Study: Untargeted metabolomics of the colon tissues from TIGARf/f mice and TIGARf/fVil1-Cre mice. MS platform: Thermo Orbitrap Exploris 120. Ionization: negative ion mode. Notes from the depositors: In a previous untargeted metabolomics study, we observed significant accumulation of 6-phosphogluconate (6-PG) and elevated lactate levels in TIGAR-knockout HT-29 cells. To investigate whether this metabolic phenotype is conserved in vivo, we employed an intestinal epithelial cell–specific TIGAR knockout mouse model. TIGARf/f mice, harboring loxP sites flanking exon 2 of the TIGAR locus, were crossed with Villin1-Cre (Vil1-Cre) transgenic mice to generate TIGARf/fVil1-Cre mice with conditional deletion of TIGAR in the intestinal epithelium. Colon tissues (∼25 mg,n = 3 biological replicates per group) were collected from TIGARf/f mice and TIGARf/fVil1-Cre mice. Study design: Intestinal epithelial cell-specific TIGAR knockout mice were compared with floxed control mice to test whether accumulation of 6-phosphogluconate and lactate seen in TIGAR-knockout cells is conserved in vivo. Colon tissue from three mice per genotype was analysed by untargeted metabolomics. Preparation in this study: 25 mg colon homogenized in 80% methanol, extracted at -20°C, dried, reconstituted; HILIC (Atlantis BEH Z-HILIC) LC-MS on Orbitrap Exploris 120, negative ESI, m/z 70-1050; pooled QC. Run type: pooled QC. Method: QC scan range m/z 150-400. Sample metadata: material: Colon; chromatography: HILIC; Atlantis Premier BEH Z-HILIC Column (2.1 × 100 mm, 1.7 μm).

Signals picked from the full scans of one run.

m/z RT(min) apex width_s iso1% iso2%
318.2885 1.89 3.5e3 8 - -
196.9358 1.89 3.3e3 4 - -
216.0819 1.90 1.7e4 3 - -
157.0394 1.90 1.6e4 3 - -
288.9789 1.90 1.6e4 2 - -
168.9806 1.90 1.3e4 15 - -
217.0660 1.90 1.2e4 3 - -
328.9679 1.90 9.0e3 3 - -
373.0099 1.90 7.5e3 71 - -
368.0455 1.90 5.6e3 3 - -
163.0373 1.90 4.9e3 7 - -
228.7987 1.90 4.0e3 21 - -
151.0513 1.90 3.8e3 17 - -
187.0974 1.91 1.0e4 7 - -
220.9354 1.91 4.7e3 28 - -
240.1605 1.92 3.9e3 9 - -
168.9756 1.92 3.5e3 5 - -
176.8174 1.93 4.4e3 31 - -
254.9483 1.93 3.2e3 9 - -
271.9406 1.94 1.0e4 51 - -
294.0231 1.94 9.4e3 70 - -
199.9878 1.94 6.1e3 43 - -
187.0099 1.94 4.0e3 22 - -
189.0668 1.94 4.0e3 12 - -
219.0074 1.95 1.3e4 95 - -
182.9214 1.95 1.3e4 80 - -
240.9690 1.95 7.7e3 95 - -
255.2466 1.95 4.1e3 4 - -
223.9704 1.95 3.4e3 6 - -
169.0117 1.96 1.4e4 4 - -
171.9862 1.96 9.5e3 5 - -
203.0295 1.96 5.8e3 101 - -
255.1603 1.96 5.5e3 10 - -
158.0471 1.96 4.3e3 8 - -
166.0622 1.96 4.3e3 106 - -
225.1690 1.96 4.0e3 101 - -
277.2172 1.96 3.7e3 6 - -
262.0721 1.96 3.6e3 7 - -
176.9504 1.96 3.5e3 34 - -
300.0273 1.96 3.3e3 19 - -
325.0320 1.97 2.6e4 3 - -
184.0104 1.97 1.8e4 48 - -
289.0558 1.97 1.5e4 3 - -
330.0691 1.97 1.4e4 3 - -
157.0131 1.97 1.3e4 3 - -
368.0243 1.97 1.2e4 3 - -
327.0290 1.97 9.2e3 3 - -
365.0497 1.97 8.0e3 2 - -
218.9991 1.97 7.5e3 86 - -
177.9580 1.97 5.7e3 94 - -
239.0161 1.97 4.8e3 2 - -
359.0139 1.97 4.3e3 40 - -
285.1707 1.97 4.3e3 3 - -
335.0612 1.97 4.0e3 2 - -
228.0183 1.97 3.7e3 3 - -
169.9821 1.98 3.4e3 3 - -
176.0718 1.98 3.3e3 25 - -
165.0768 1.99 9.1e3 3 - -
270.9260 1.99 5.1e3 68 - -
191.0197 1.99 4.9e3 3 - -
236.9525 2.00 3.7e3 4 - -
272.2311 2.00 3.6e3 6 - -
202.0260 2.01 2.7e4 103 - -
240.9247 2.01 1.0e4 56 - -
166.0547 2.01 9.0e3 9 - -
154.0874 2.01 4.0e3 29 - -
304.9793 2.01 3.7e3 26 - -
389.0302 2.01 3.6e3 16 - -
204.0528 2.01 3.4e3 3 - -
215.1651 2.01 3.2e3 4 - -
327.2179 2.01 3.2e3 3 - -
190.9859 2.02 2.5e4 104 - -
204.0001 2.02 1.7e4 55 - -
317.9764 2.02 1.3e4 100 - -
175.9624 2.02 1.3e4 104 - -
237.9737 2.02 7.8e3 105 - -
288.8988 2.03 8.4e3 69 - -
375.9247 2.03 5.1e3 25 - -
251.1653 2.03 3.3e3 15 - -
283.0286 2.04 2.4e4 63 22 -
365.0312 2.04 7.1e3 60 - -
229.9298 2.04 6.9e3 53 - -
272.8592 2.04 4.1e3 19 - -
312.9351 2.04 4.1e3 39 - -
289.9024 2.04 3.8e3 8 - -
179.0460 2.04 3.6e3 9 - -
286.0028 2.05 6.9e3 45 - -
382.0123 2.05 4.5e3 58 - -
395.9491 2.05 3.6e3 20 - -
383.9833 2.06 1.0e4 47 - -
306.0764 2.06 9.5e3 7 - -
158.9472 2.06 7.4e3 57 - -
279.9173 2.06 4.3e3 12 - -
242.9202 2.06 4.2e3 58 - -
208.9845 2.06 3.6e3 5 - -
396.2175 2.06 3.4e3 18 - -
368.9758 2.06 3.3e3 8 - -
356.9637 2.06 3.2e3 8 - -
251.1481 2.07 3.5e3 30 - -
202.9874 2.08 1.5e4 67 - -
216.0818 2.08 1.4e4 2 - -
398.9814 2.08 1.0e4 57 - -
207.0776 2.08 6.3e3 3 - -
188.9855 2.08 4.9e3 17 - -
162.0422 2.08 4.5e3 7 - -
265.9869 2.08 4.0e3 27 - -
295.8385 2.08 3.7e3 28 - -
304.9552 2.08 3.6e3 47 - -
158.0471 2.08 3.4e3 12 - -
291.0074 2.09 1.7e4 82 - -
290.8944 2.09 4.8e3 51 - -
168.9107 2.09 3.3e3 10 - -
220.9959 2.10 2.0e4 101 - -
165.0557 2.10 1.4e4 4 - -
247.0587 2.10 8.4e3 3 - -
220.9810 2.10 5.0e3 38 - -
301.9806 2.11 2.2e4 68 - -
239.9456 2.11 7.5e3 30 - -
341.0541 2.11 3.3e3 4 - -
199.0586 2.12 6.0e3 2 - -
370.8682 2.12 4.3e3 63 - -
158.1267 2.12 3.4e3 8 - -
177.0207 2.12 3.4e3 6 - -
211.0000 2.13 4.0e3 48 - -
306.0619 2.13 3.5e3 24 - -
300.0096 2.14 9.1e3 60 - -
192.9544 2.14 5.8e3 28 - -
255.2506 2.14 4.3e3 15 - -
325.0887 2.14 4.2e3 3 - -
277.2173 2.14 3.7e3 6 - -
160.9427 2.14 3.3e3 37 - -
168.9801 2.15 9.8e3 17 - -
159.0149 2.15 5.5e3 63 - -
302.9860 2.15 3.3e3 12 - -
221.9328 2.16 3.4e3 11 - -
168.9817 2.17 9.7e3 9 - -
238.9479 2.17 8.3e3 64 - -
222.0304 2.17 6.7e3 3 - -
321.1010 2.17 3.4e3 7 - -
190.0509 2.18 1.9e4 3 - -
322.0604 2.18 4.0e3 5 - -
194.0903 2.19 3.9e3 14 - -
280.0123 2.19 3.8e3 2 - -
173.0819 2.19 3.5e3 27 - -
228.7988 2.19 3.4e3 13 - -
374.9918 2.19 7.5e3 57 - -
217.0141 2.19 6.7e3 61 - -
222.1500 2.19 3.8e3 15 - -
209.1184 2.19 3.4e3 15 - -
299.1328 2.19 3.2e3 9 - -
167.1078 2.21 3.8e3 12 - -
237.9503 2.22 1.7e4 66 - -
219.9560 2.22 1.5e4 61 - -
256.1554 2.22 3.5e3 13 - -
300.0272 2.22 3.3e3 8 - -
213.0131 2.22 3.2e3 3 - -
289.0493 2.23 3.7e3 11 - -
279.9172 2.23 3.2e3 3 - -
381.0087 2.24 2.8e4 63 - -
174.9547 2.24 1.4e4 113 - -
174.9685 2.24 9.3e3 60 - -
208.0651 2.24 3.9e3 2 - -
196.0616 2.24 3.3e3 19 - -
243.1601 2.25 2.5e4 4 12 -
391.0033 2.25 3.4e3 21 - -
159.9451 2.25 3.4e3 23 - -
328.0400 2.26 8.9e3 3 - -
389.0302 2.26 3.9e3 17 - -
153.0306 2.27 1.3e4 3 - -
295.1548 2.27 3.2e3 9 - -
163.0612 2.28 2.7e4 3 - -
376.0959 2.28 1.5e4 3 - -
288.0767 2.28 1.2e4 3 - -
294.0934 2.28 1.1e4 3 - -
223.0825 2.28 5.2e3 2 - -
374.9193 2.28 4.3e3 58 - -
188.0461 2.29 1.1e4 3 - -
246.0282 2.29 7.5e3 4 - -
306.0494 2.29 6.4e3 4 - -
173.9706 2.29 4.7e3 72 - -
277.2173 2.29 3.6e3 11 - -
175.9959 2.29 3.5e3 16 - -
190.0508 2.29 3.3e3 5 - -
307.0471 2.30 3.7e3 3 - -
155.0325 2.32 5.8e3 3 - -
169.0507 2.32 4.3e3 13 - -
368.9760 2.32 3.4e3 11 - -
216.0819 2.32 1.5e4 3 - -
328.9679 2.32 8.0e3 6 - -
255.1965 2.32 4.1e3 7 - -
162.0196 2.32 3.3e3 7 - -
179.0460 2.33 3.3e3 6 - -
154.0509 2.33 3.2e3 6 - -
178.0510 2.34 7.4e3 3 - -
283.2566 2.34 6.3e3 7 - -
177.9679 2.34 3.9e3 42 - -
177.0921 2.35 3.5e3 17 - -
302.9166 2.35 3.4e3 8 - -
238.9687 2.36 2.1e4 104 - -
155.0462 2.36 7.5e3 6 - -
